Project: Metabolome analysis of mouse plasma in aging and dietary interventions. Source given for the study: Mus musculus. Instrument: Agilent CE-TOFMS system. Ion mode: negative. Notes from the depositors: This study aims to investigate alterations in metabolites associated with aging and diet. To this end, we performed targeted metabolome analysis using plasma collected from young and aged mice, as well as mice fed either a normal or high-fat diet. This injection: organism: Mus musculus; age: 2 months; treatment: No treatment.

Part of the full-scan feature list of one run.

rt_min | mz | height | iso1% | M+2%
2.01 | 60.926 | 2.5e3 | - | -
2.01 | 194.983 | 2.2e3 | - | -
2.02 | 121.182 | 2.4e3 | - | -
2.03 | 120.242 | 5.7e3 | - | -
2.03 | 60.351 | 5.1e3 | - | -
2.03 | 61.372 | 2.1e3 | - | -
2.04 | 118.185 | 2.2e3 | - | -
2.05 | 60.292 | 5.5e3 | - | -
2.05 | 61.190 | 2.4e3 | - | -
2.05 | 118.425 | 2.0e3 | - | -
2.06 | 60.184 | 6.7e3 | - | -
2.06 | 124.036 | 3.2e3 | - | -
2.06 | 121.945 | 1.4e3 | - | -
2.07 | 58.660 | 3.9e3 | - | -
2.10 | 92.224 | 4.3e3 | - | -
2.10 | 58.677 | 3.9e3 | - | -
2.11 | 92.206 | 4.6e3 | - | -
2.11 | 120.868 | 2.6e3 | - | -
2.11 | 121.598 | 1.7e3 | - | -
2.11 | 164.055 | 1.3e3 | - | -
2.13 | 60.581 | 3.6e3 | - | -
2.13 | 121.496 | 1.8e3 | - | -
2.13 | 682.022 | 1.6e3 | - | -
2.14 | 120.664 | 3.2e3 | - | -
2.14 | 120.843 | 2.7e3 | - | -
2.14 | 106.021 | 2.2e3 | - | -
2.14 | 121.354 | 2.0e3 | - | -
2.14 | 61.709 | 1.6e3 | - | -
2.14 | 61.737 | 1.5e3 | - | -
2.14 | 89.024 | 1.4e3 | - | -
2.15 | 58.820 | 4.0e3 | - | -
2.15 | 118.926 | 1.7e3 | - | -
2.15 | 92.638 | 1.5e3 | - | -
2.16 | 120.210 | 6.3e3 | - | -
2.16 | 92.693 | 1.4e3 | - | -
2.17 | 123.992 | 2.0e3 | - | -
2.18 | 61.308 | 2.0e3 | - | -
2.20 | 58.936 | 4.4e3 | - | -
2.20 | 106.025 | 2.1e3 | - | -
2.22 | 58.633 | 4.0e3 | - | -
